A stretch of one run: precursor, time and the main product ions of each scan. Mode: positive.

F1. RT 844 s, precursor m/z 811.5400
90.0623 → 109
103.0375 → 41
117.0900 → 45
121.0638 → 146
131.0690 → 125
133.0848 → 999
134.0881 → 181
147.0794 → 102
149.0949 → 79
165.0896 → 92
175.0951 → 43
177.1104 → 161
178.1145 → 43
184.0718 → 819
185.0751 → 78
193.1212 → 47
207.9963 → 51
247.2034 → 333
248.2070 → 200
291.2296 → 409
292.2324 → 369

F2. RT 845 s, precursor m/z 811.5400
750.5612 → 87
751.5185 → 784
793.5845 → 353
794.5179 → 999
795.2075 → 40

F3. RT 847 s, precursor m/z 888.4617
419.2048 → 87
493.2660 → 999
569.2774 → 78
703.3918 → 409
737.2974 → 298
777.4055 → 732
871.4084 → 119

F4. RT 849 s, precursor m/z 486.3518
119.0849 → 40
121.0275 → 99
133.0844 → 46
270.2768 → 76
292.1873 → 96
333.2355 → 56
385.2080 → 999
386.2115 → 490
393.1101 → 58
450.3240 → 96
455.2858 → 73
456.2939 → 42
468.2903 → 61

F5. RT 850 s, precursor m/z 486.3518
292.1758 → 68
304.2616 → 41
380.2437 → 47
385.2069 → 203
386.1906 → 163
399.2337 → 999
413.2495 → 46
424.2298 → 45
450.2901 → 134
467.3203 → 42
468.2765 → 196
469.2411 → 246
477.5133 → 68

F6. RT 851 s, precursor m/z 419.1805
119.0280 → 29
135.0096 → 246
265.1907 → 26
267.2286 → 47
275.1995 → 25
288.3418 → 33
317.1653 → 65
325.1472 → 26
345.2060 → 106
348.3260 → 33
349.2627 → 269
359.2006 → 28
363.1655 → 136
373.2812 → 47
375.2644 → 40
383.2069 → 314
391.2103 → 27
400.2797 → 37
401.2234 → 333
402.2375 → 45
402.9819 → 24
419.1782 → 999

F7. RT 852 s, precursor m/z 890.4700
420.3044 → 79
493.2469 → 456
494.2591 → 747
495.2655 → 527
570.3697 → 61
571.4097 → 45
704.5257 → 215
705.4946 → 643
738.4499 → 179
739.3817 → 297
754.5562 → 53
778.5325 → 301
779.4615 → 999
803.5816 → 58
854.5516 → 51
855.4930 → 263
872.4108 → 262
873.4265 → 376
890.4756 → 151

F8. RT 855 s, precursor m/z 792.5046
184.0211 → 49
607.5970 → 201
651.5890 → 192
749.5350 → 999
750.2133 → 43

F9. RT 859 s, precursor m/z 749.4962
175.0018 → 51
177.0215 → 85
221.0587 → 55
265.1701 → 63
291.1638 → 288
309.1203 → 84
335.2124 → 183
353.1473 → 100
364.2312 → 121
365.2370 → 99
386.2367 → 52
397.1797 → 72
441.2599 → 80
485.3064 → 74
529.3229 → 59
617.4117 → 78
623.3589 → 150
643.3841 → 50
661.4509 → 204
705.5186 → 283
706.4915 → 999
731.4241 → 124

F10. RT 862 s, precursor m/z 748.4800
184.0718 → 999
185.0752 → 136
186.0755 → 44
364.2571 → 72
385.2690 → 202

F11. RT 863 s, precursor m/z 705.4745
121.0638 → 254
131.0691 → 99
133.0848 → 999
135.0791 → 58
147.0792 → 206
149.0948 → 103
163.1102 → 79
165.0895 → 193
175.0950 → 48
177.1107 → 145
184.0718 → 919
191.1054 → 53
193.1206 → 49
209.1152 → 47
247.2035 → 667
273.2190 → 50
289.2504 → 50
291.2295 → 642

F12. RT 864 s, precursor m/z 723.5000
90.0624 → 98
121.0638 → 141
122.0672 → 43
131.0692 → 105
133.0849 → 999
134.0882 → 201
147.0792 → 119
148.0824 → 42
149.0947 → 54
165.0896 → 150
166.0930 → 67
175.0950 → 50
177.1107 → 177
178.1141 → 57
191.1049 → 46
209.1157 → 54
247.2037 → 311
248.2068 → 243
291.2295 → 394
292.2327 → 402
293.2361 → 52

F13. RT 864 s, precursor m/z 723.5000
662.5595 → 51
663.4931 → 367
705.7043 → 159
706.4853 → 999

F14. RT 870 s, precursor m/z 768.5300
90.0625 → 163
91.0634 → 57
121.0640 → 158
131.0693 → 77
133.0849 → 999
134.0883 → 215
135.0888 → 50
147.0794 → 156
149.0947 → 57
165.0897 → 106
166.0934 → 68
175.0957 → 55
177.1107 → 144
178.1135 → 77
184.0720 → 968
191.1055 → 60
247.2038 → 345
248.2070 → 258
249.2100 → 108
291.2300 → 334
292.2330 → 393
293.2362 → 186

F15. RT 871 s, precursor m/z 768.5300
627.5945 → 95
708.5223 → 109
750.5590 → 200
751.5252 → 999
752.2120 → 42

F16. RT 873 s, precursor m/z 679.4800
619.4434 → 199
661.5467 → 358
662.4406 → 999
663.1262 → 42

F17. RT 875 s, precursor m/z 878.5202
229.1390 → 71
270.9749 → 888
343.2156 → 57
385.0360 → 254
403.1772 → 48
457.2284 → 54
499.0627 → 169
517.4005 → 44
571.4044 → 44
613.3735 → 69
631.3375 → 45
727.4396 → 44
729.4140 → 46
801.5179 → 78
842.6873 → 136
843.4934 → 999
860.5125 → 98
861.6094 → 138

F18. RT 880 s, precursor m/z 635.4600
90.0625 → 106
121.0639 → 219
131.0692 → 44
133.0848 → 999
134.0881 → 200
147.0790 → 106
148.0826 → 42
165.0896 → 223
166.0926 → 91
177.1107 → 165
178.1135 → 61
209.1151 → 62
247.2037 → 260
248.2067 → 282
291.2294 → 428
292.2325 → 527
324.2137 → 152
325.2166 → 127
336.2585 → 52
523.1574 → 57
579.2266 → 80

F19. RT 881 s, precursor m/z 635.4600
575.3954 → 135
617.4802 → 262
618.4017 → 999
619.0294 → 53

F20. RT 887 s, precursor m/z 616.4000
121.0638 → 288
133.0639 → 498
133.0850 → 992
134.0673 → 234
135.0794 → 999
136.0827 → 392
147.0788 → 172
149.0950 → 94
163.1099 → 79
165.0897 → 364
173.0948 → 328
174.0978 → 229
177.1109 → 180
209.1158 → 75
219.0994 → 100
220.1040 → 120
247.2035 → 460
285.1465 → 367
286.1501 → 545
287.1526 → 304
291.2296 → 813
599.2870 → 343

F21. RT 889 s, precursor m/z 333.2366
122.0279 → 65
221.0377 → 85
233.1132 → 607
249.0279 → 170
263.1213 → 999
270.3398 → 47
277.1013 → 206
287.1540 → 45
303.1796 → 131
305.2816 → 42
314.2775 → 209
315.2001 → 454

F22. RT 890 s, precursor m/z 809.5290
121.0639 → 149
131.0693 → 148
133.0849 → 981
146.9806 → 126
147.0793 → 156
149.0948 → 95
163.1107 → 43
165.0897 → 145
175.0958 → 66
177.1107 → 192
184.0720 → 999
185.0759 → 76
191.1047 → 51
193.1196 → 41
209.1161 → 53
247.2038 → 357
273.2189 → 70
289.2487 → 40
291.2297 → 663
339.2038 → 98
625.5085 → 40

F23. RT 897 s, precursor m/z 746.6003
184.0029 → 999
605.5535 → 526
703.5606 → 108
728.3057 → 43
729.4188 → 108

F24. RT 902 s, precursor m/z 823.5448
121.0638 → 143
131.0690 → 137
133.0848 → 999
147.0791 → 136
149.0945 → 63
165.0893 → 139
175.0944 → 66
177.1105 → 205
184.0718 → 519
185.0748 → 56
191.1046 → 67
193.1205 → 42
209.1151 → 64
261.2188 → 444
287.2340 → 74
303.2663 → 44
305.2448 → 696

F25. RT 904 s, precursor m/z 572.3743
119.0465 → 65
121.0638 → 393
133.0849 → 999
147.0782 → 115
151.9950 → 74
159.1879 → 63
163.1416 → 70
165.0893 → 477
177.1108 → 228
184.0718 → 215
209.1156 → 217
222.2832 → 64
231.8374 → 76
247.2037 → 524
267.7634 → 63
289.2493 → 79
291.2295 → 719
309.0630 → 69
321.9862 → 70
403.2280 → 91
490.0143 → 71
533.0829 → 62

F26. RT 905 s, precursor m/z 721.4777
121.0639 → 162
131.0693 → 88
133.0848 → 999
147.0793 → 145
149.0954 → 53
165.0893 → 230
175.0961 → 48
177.1110 → 183
184.0721 → 533
185.0747 → 57
191.1040 → 45
209.1151 → 79
247.2038 → 390
273.2176 → 64
291.2293 → 739
529.3517 → 41

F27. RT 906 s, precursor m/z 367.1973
233.1491 → 164
261.1438 → 646
269.1255 → 190
297.1201 → 999
303.2268 → 128
331.2213 → 644
339.2032 → 56
367.1974 → 464

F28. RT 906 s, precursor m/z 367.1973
297.1093 → 999
311.1270 → 44
331.2094 → 735
339.1878 → 60
349.2472 → 111

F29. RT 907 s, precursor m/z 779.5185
121.0640 → 124
131.0691 → 136
133.0849 → 999
147.0791 → 129
149.0949 → 49
165.0898 → 170
175.0947 → 65
177.1105 → 187
191.1049 → 79
209.1143 → 72
221.1371 → 64
261.2192 → 393
287.2340 → 55
305.2448 → 747
349.2753 → 53

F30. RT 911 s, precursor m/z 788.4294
184.0036 → 244
419.2024 → 82
603.5466 → 267
677.3667 → 356
753.3986 → 999

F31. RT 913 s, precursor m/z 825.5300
103.0382 → 999
104.0415 → 73
121.0639 → 53
133.0849 → 67
147.0640 → 77
147.0792 → 51
165.0894 → 41
247.2036 → 148
248.2068 → 55
291.2296 → 137
292.2328 → 69

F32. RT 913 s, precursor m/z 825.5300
235.0485 → 186
236.0647 → 43
247.1612 → 53
279.0842 → 81
291.1698 → 197
292.1728 → 86
323.1586 → 47
335.1586 → 115
336.2080 → 44
765.5458 → 268
807.5486 → 542
808.5570 → 999

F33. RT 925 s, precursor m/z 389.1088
146.0491 → 124
177.0777 → 141
351.2024 → 559
352.2093 → 162
353.2010 → 999
361.7605 → 179
372.9364 → 174

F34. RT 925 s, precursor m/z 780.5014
103.0381 → 999
104.0415 → 86
121.0638 → 51
133.0847 → 79
147.0639 → 71
147.0793 → 47
247.2035 → 107
248.2069 → 77
291.2294 → 131
292.2328 → 96

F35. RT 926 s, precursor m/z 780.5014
235.0562 → 127
279.0673 → 52
291.1668 → 101
292.1684 → 83
335.2281 → 45
336.2797 → 42
721.4991 → 152
763.5093 → 104
764.5205 → 999

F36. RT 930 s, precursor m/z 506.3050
265.1680 → 63
488.3672 → 82
489.3372 → 999

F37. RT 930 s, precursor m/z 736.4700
235.0505 → 109
279.0813 → 55
291.1811 → 156
335.2209 → 81
593.3066 → 45
676.4913 → 260
719.4545 → 999
720.0898 → 47

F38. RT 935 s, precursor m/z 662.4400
205.0355 → 66
291.1862 → 205
335.2090 → 150
491.2772 → 188
550.3538 → 163
551.3333 → 440
573.4044 → 45
617.4380 → 999
618.4509 → 97
644.4480 → 50
645.4194 → 169

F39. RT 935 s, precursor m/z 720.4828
121.0637 → 77
131.0692 → 85
133.0848 → 212
147.0793 → 51
165.0900 → 92
177.1106 → 48
184.0718 → 999
247.2035 → 187
291.2293 → 323

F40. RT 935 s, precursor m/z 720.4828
175.0770 → 40
184.0193 → 348
219.1046 → 83
291.1960 → 209
335.3113 → 168
491.3489 → 83
573.3733 → 82
577.3434 → 47
579.5997 → 73
617.4147 → 999
685.5000 → 54
702.4297 → 63
703.4804 → 410

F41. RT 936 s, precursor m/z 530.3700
90.0622 → 138
121.0638 → 603
122.0673 → 199
133.0848 → 999
134.0880 → 250
147.0793 → 144
149.0942 → 70
165.0895 → 465
166.0926 → 112
177.1097 → 68
187.1852 → 84
247.2039 → 335
248.2064 → 444
270.2033 → 242
271.2789 → 111
291.2293 → 347
292.2320 → 524
300.9064 → 215
357.0449 → 68
459.3432 → 144
460.3430 → 126
513.1754 → 75

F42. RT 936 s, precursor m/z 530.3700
133.0302 → 185
177.0587 → 177
209.0580 → 59
211.0648 → 61
221.0756 → 90
279.1253 → 87
291.1871 → 332
292.1931 → 232
315.1424 → 80
317.2128 → 70
318.2039 → 54
335.2264 → 550
336.2343 → 418
389.2515 → 53
403.2165 → 999
404.2111 → 775
423.2367 → 58
441.2958 → 103
442.3252 → 120
485.3546 → 111
486.3448 → 133
512.3174 → 56

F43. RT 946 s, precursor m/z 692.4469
235.0538 → 124
279.0823 → 62
291.1837 → 173
335.2135 → 100
549.2875 → 74
632.4412 → 87
675.4306 → 999

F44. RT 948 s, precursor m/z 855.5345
90.0179 → 612
103.0747 → 228
117.0901 → 586
131.0692 → 432
133.0849 → 999
147.0793 → 191
161.0947 → 223
161.1159 → 320
175.0952 → 261
175.1101 → 224
177.1108 → 210
247.2037 → 566
291.2297 → 830
296.2045 → 244
310.2202 → 360
354.2451 → 250
440.3329 → 252
484.3594 → 279
528.3849 → 383
572.4097 → 233
616.4361 → 369
704.4888 → 473

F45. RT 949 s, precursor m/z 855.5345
296.1476 → 256
340.1788 → 227
384.2350 → 191
428.2689 → 165
440.2850 → 248
471.3099 → 262
472.3694 → 156
484.3551 → 387
515.3829 → 175
528.3730 → 485
559.3365 → 148
572.4271 → 387
616.4599 → 434
660.4785 → 177
676.4717 → 188
704.5148 → 999
707.4536 → 223
720.5135 → 263
721.4645 → 251
748.5284 → 237
764.5310 → 562
838.5679 → 173

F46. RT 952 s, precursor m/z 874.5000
109.0221 → 56
121.0639 → 98
133.0847 → 88
147.0791 → 92
151.0144 → 331
152.0177 → 62
153.0114 → 999
153.0475 → 56
165.0896 → 62
197.0382 → 41
247.2036 → 258
291.2296 → 245

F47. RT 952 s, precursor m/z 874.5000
196.9766 → 72
235.0668 → 80
240.9999 → 77
247.1415 → 111
255.1186 → 55
283.0483 → 93
284.0596 → 57
285.0326 → 379
291.1684 → 449
292.2282 → 87
299.1533 → 68
317.2373 → 87
329.0479 → 120
335.2460 → 230
336.2671 → 47
343.2612 → 66
549.3184 → 48
689.6646 → 439
731.4235 → 138
839.4540 → 78
856.5730 → 197
857.5070 → 999

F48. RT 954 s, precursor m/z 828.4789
194.9752 → 102
235.0615 → 84
238.9758 → 115
247.1232 → 148
255.0836 → 58
273.1533 → 56
279.1686 → 50
283.0064 → 616
289.1766 → 55
291.1726 → 635
299.0771 → 75
317.2479 → 94
327.0307 → 211
335.2049 → 328
371.0578 → 79
415.1321 → 82
459.1148 → 66
629.5768 → 95
643.5411 → 57
685.3349 → 220
810.4650 → 87
811.4693 → 999

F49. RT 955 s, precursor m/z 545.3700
104.1061 → 335
105.1095 → 74
121.0636 → 419
124.9986 → 47
133.0847 → 396
135.0796 → 48
137.0590 → 82
147.0793 → 137
149.0955 → 47
165.0896 → 327
167.9785 → 92
177.1108 → 72
184.0719 → 999
185.0754 → 191
209.1161 → 86
247.2036 → 266
291.2294 → 215
485.2010 → 129

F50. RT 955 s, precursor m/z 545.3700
485.3414 → 157
527.4758 → 106
528.3483 → 999

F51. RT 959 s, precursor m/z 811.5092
296.1436 → 366
310.1607 → 159
340.1659 → 279
384.2214 → 202
427.2949 → 160
428.2612 → 176
440.2990 → 285
471.2969 → 256
484.3495 → 534
515.3083 → 276
528.3732 → 417
572.4105 → 464
616.4262 → 180
632.4235 → 148
660.4539 → 999
663.4232 → 176
676.4713 → 218
677.4075 → 250
691.3683 → 163
704.4996 → 236
720.4900 → 568
794.4963 → 201

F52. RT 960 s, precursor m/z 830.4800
109.0221 → 50
121.0639 → 196
133.0856 → 49
147.0792 → 121
149.0953 → 54
151.0145 → 450
152.0178 → 92
153.0114 → 999
163.1102 → 62
165.0900 → 82
247.2035 → 387
248.2065 → 61
291.2295 → 204

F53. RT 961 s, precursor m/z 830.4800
197.0082 → 98
235.1100 → 93
239.0932 → 93
241.0431 → 106
247.1682 → 142
255.1238 → 75
279.1005 → 73
283.0422 → 270
284.0567 → 138
285.0416 → 467
291.2061 → 645
292.2350 → 246
299.1652 → 89
317.2824 → 85
327.1104 → 94
329.0976 → 151
335.2462 → 349
336.2269 → 132
686.3400 → 91
687.3817 → 166
812.5055 → 732
813.4957 → 999

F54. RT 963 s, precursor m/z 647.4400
191.0653 → 59
209.0663 → 41
235.0916 → 230
247.1943 → 60
279.1119 → 102
291.2154 → 341
323.1267 → 62
335.2384 → 198
505.2916 → 232
587.4402 → 494
630.4321 → 999
631.4324 → 971

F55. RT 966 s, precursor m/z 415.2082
119.0403 → 999
126.9827 → 72
132.9892 → 52
277.0468 → 76
295.0596 → 264
397.2313 → 55
398.2586 → 286

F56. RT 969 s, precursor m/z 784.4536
121.0637 → 91
133.0848 → 61
147.0791 → 65
151.0143 → 999
151.0511 → 41
165.0896 → 74
184.0717 → 91
195.0403 → 63
247.2036 → 225
291.2295 → 250

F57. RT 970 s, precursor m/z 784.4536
184.0007 → 47
194.9503 → 100
209.0665 → 47
235.0461 → 74
238.9609 → 108
247.1283 → 156
255.0854 → 82
273.1297 → 52
279.0551 → 64
283.0025 → 618
289.1548 → 55
291.1645 → 665
299.1020 → 68
317.1684 → 95
327.0444 → 217
335.1848 → 394
371.0266 → 87
415.0922 → 71
459.2477 → 49
641.2624 → 255
724.6630 → 60
767.3908 → 999

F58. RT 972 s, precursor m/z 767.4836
296.1845 → 482
310.1850 → 175
340.2208 → 334
384.2463 → 259
427.3195 → 203
440.3406 → 526
471.3256 → 383
472.3237 → 188
484.3745 → 418
515.3882 → 220
528.3840 → 550
559.4094 → 189
572.4550 → 215
588.4156 → 160
616.4696 → 999
619.4011 → 158
632.4860 → 163
633.4029 → 239
660.4589 → 220
676.4994 → 566
704.4899 → 195
750.5057 → 303

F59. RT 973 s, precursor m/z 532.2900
389.3121 → 249
390.2985 → 581
391.2711 → 999
486.3698 → 94

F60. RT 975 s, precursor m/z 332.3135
74.0926 → 50
122.0267 → 999
284.2450 → 154
314.2587 → 134

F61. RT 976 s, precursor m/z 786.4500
121.0639 → 163
147.0793 → 94
149.0947 → 41
151.0144 → 241
152.0178 → 51
153.0113 → 770
165.0895 → 58
184.0718 → 999
247.2035 → 268
248.2054 → 41
291.2299 → 117

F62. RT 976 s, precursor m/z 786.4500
184.0349 → 417
197.0703 → 83
235.0922 → 88
241.0346 → 105
247.1484 → 143
255.2054 → 65
283.0489 → 109
284.0558 → 82
285.0275 → 502
291.2115 → 600
292.2338 → 100
299.2069 → 56
317.2591 → 62
329.0640 → 157
335.2162 → 322
336.3037 → 67
373.1097 → 76
417.2272 → 67
601.5374 → 49
643.3287 → 214
768.5326 → 204
769.4609 → 999

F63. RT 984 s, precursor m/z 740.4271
150.9487 → 114
191.0381 → 48
195.0011 → 111
209.0606 → 61
235.0888 → 75
238.9819 → 109
247.1570 → 157
255.0970 → 62
279.0848 → 64
283.0579 → 581
289.2037 → 51
291.1929 → 683
299.1265 → 67
317.2005 → 73
327.0615 → 204
335.2094 → 391
371.0862 → 88
415.1291 → 67
597.2591 → 370
599.4850 → 58
722.6021 → 62
723.4502 → 999

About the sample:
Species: Homo sapiens
Acquired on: LTQ Orbitrap Velos
Preparation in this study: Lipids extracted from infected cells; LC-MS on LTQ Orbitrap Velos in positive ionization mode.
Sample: dose: MOI 5; strain: 2B4; time: 0 h post-infection; treatment: mock infection; material: cells; method: lipidomics, positive ionization, LTQ Orbitrap Velos
Dataset: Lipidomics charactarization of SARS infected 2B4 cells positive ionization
